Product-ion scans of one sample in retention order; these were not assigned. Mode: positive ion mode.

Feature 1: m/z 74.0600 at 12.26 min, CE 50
mz | RA
----- | -----
74.0600 | 62
46.0651 | 999

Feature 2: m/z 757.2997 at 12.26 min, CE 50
mz | RA
----- | -----
221.0809 | 257
142.1701 | 267
120.0808 | 460
110.0716 | 999
86.0965 | 632
84.0806 | 459

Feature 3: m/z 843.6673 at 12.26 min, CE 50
mz | RA
----- | -----
442.0440 | 222
129.1023 | 321
120.0806 | 347
110.0716 | 999

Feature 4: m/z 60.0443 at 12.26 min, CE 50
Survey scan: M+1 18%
mz | RA
----- | -----
60.0443 | 999
44.3254 | 12
43.0178 | 343
42.0338 | 18

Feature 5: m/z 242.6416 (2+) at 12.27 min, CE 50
mz | RA
----- | -----
369.2492 | 134
351.2405 | 122
306.2184 | 254
242.6428 | 225
240.1692 | 450
197.6452 | 143
195.1500 | 145
185.1280 | 180
168.5426 | 79
153.6122 | 311
137.0839 | 65
134.4624 | 66
134.0450 | 211
129.5493 | 62
128.1073 | 77
116.0345 | 94
106.6840 | 56
98.0786 | 206
96.0963 | 62
95.2165 | 59
88.0393 | 595
84.0807 | 999
76.0206 | 61
74.0237 | 181
67.0543 | 90
65.1350 | 67
58.0652 | 622
56.0498 | 73

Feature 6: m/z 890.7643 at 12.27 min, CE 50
mz | RA
----- | -----
866.5249 | 879
654.3517 | 999

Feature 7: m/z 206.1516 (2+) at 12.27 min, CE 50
mz | RA
----- | -----
271.9052 | 78
241.1566 | 110
206.1519 | 999
158.1053 | 74
138.0924 | 113
84.0806 | 401
70.0652 | 135
60.0809 | 116
58.0653 | 313

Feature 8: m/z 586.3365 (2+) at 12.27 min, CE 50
mz | RA
----- | -----
480.2605 | 999
302.0895 | 646
286.4652 | 723
281.1982 | 873
244.5593 | 712
222.9159 | 732
191.3231 | 661
185.1647 | 864
175.0199 | 623
160.8957 | 664
157.0980 | 980
142.5089 | 636
140.8487 | 695
124.9372 | 872

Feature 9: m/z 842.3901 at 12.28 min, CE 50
mz | RA
----- | -----
360.8569 | 263
241.8491 | 263
141.8747 | 226
141.1770 | 227
129.1029 | 408
110.0716 | 999

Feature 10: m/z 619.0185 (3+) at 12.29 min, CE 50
mz | RA
----- | -----
1801.5514 | 995
949.6166 | 893
710.3833 | 862
431.5902 | 779
217.5652 | 914
185.1665 | 999
183.0475 | 838

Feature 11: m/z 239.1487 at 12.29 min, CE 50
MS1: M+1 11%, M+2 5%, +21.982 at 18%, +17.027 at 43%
mz | RA
----- | -----
152.0378 | 264
131.1179 | 515
89.0599 | 999
88.0758 | 360
70.0651 | 363

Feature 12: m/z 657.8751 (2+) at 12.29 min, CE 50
mz | RA
----- | -----
812.4555 | 985
599.3268 | 930
395.2422 | 871
342.8921 | 999
260.0096 | 832
258.1554 | 961
200.7764 | 839
184.5371 | 974
146.2844 | 790
141.1019 | 962

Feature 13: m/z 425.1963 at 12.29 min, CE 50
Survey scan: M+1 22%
mz | RA
----- | -----
294.1358 | 633
278.1459 | 999
219.0713 | 852
216.2082 | 600
95.0607 | 559
58.9437 | 532

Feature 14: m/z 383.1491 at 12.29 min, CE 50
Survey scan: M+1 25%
mz | RA
----- | -----
280.0840 | 533
234.0803 | 511
154.0597 | 727
127.0328 | 999
119.8775 | 533
108.0556 | 661

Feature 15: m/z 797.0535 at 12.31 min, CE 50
mz | RA
----- | -----
668.0943 | 999

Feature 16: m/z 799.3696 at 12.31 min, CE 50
mz | RA
----- | -----
758.7957 | 312
514.5942 | 294
501.5539 | 281
110.0714 | 999
86.0963 | 267
84.0807 | 578

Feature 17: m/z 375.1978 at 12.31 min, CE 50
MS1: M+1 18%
mz | RA
----- | -----
375.1978 | 999
199.8075 | 585
193.9202 | 611
153.9643 | 649
70.0653 | 870

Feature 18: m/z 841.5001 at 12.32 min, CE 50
mz | RA
----- | -----
743.1517 | 964
714.9473 | 916
498.9187 | 999

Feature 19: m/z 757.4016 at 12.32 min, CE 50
mz | RA
----- | -----
500.4731 | 305
135.8847 | 281
126.9041 | 252
120.0804 | 493
110.0711 | 974
86.0961 | 459
84.0807 | 999

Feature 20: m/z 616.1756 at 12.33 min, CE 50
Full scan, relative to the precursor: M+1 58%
mz | RA
----- | -----
616.1738 | 999
608.7896 | 145
557.2614 | 156
557.1661 | 942
498.1490 | 782
497.1448 | 499
311.7640 | 138
148.0865 | 162

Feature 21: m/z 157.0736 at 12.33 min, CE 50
mz | RA
----- | -----
114.0914 | 42
113.1073 | 36
111.0750 | 999
110.0714 | 214
96.0639 | 89
95.0604 | 34
94.0484 | 73
84.0638 | 57
83.0607 | 47

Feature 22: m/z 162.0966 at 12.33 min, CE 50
mz | RA
----- | -----
162.0968 | 126
115.0880 | 999
100.0771 | 83
98.0613 | 71
87.0737 | 101
86.0658 | 37

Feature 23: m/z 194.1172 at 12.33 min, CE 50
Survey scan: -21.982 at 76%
mz | RA
----- | -----
194.1173 | 606
185.1629 | 97
135.0442 | 999
107.0495 | 285
58.0652 | 228

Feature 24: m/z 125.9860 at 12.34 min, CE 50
mz | RA
----- | -----
108.0449 | 999
84.9601 | 840
52.9037 | 542

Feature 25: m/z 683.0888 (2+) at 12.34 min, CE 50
mz | RA
----- | -----
437.2001 | 987
433.8831 | 999
193.1353 | 910
146.9189 | 953

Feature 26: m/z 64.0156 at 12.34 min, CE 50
mz | RA
----- | -----
62.0082 | 823
42.0178 | 999

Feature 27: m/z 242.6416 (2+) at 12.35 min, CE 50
mz | RA
----- | -----
370.2523 | 66
369.2508 | 139
351.2388 | 111
334.2120 | 101
306.2183 | 387
242.6417 | 381
240.1705 | 556
234.1310 | 73
197.6449 | 77
195.1489 | 80
185.1288 | 204
154.1142 | 50
153.6127 | 340
134.0453 | 261
128.1073 | 143
126.0912 | 58
122.5203 | 49
116.0348 | 64
99.0082 | 67
98.0784 | 112
88.0392 | 623
85.0650 | 62
84.0807 | 999
74.0238 | 162
73.3015 | 46
70.0286 | 72
67.0544 | 178
58.0651 | 707

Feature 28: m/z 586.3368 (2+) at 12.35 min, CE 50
mz | RA
----- | -----
959.5067 | 317
872.4841 | 416
775.4329 | 290
742.5142 | 235
726.3816 | 325
480.2626 | 386
436.7487 | 733
352.5936 | 195
284.1206 | 212
240.2881 | 204
228.4166 | 219
226.1210 | 203
222.9152 | 230
219.7860 | 211
213.1596 | 311
207.6561 | 198
185.1651 | 451
157.0972 | 430
147.1134 | 235
141.1027 | 280
130.0870 | 235
129.1027 | 999

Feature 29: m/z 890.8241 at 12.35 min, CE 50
mz | RA
----- | -----
670.9451 | 999

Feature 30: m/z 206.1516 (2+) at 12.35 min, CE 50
mz | RA
----- | -----
253.6613 | 126
206.1526 | 999
171.7177 | 127
171.6935 | 115
84.0807 | 364
70.0653 | 215
66.1023 | 162
58.3956 | 122
58.0651 | 479
53.6479 | 121

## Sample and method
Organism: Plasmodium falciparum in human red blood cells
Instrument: Thermo Orbitrap Exploris 240
Time: 8 h
Strain: PfD7-GFP
Health: infected
Material: red blood cells
Dose: 41 µM
Sample: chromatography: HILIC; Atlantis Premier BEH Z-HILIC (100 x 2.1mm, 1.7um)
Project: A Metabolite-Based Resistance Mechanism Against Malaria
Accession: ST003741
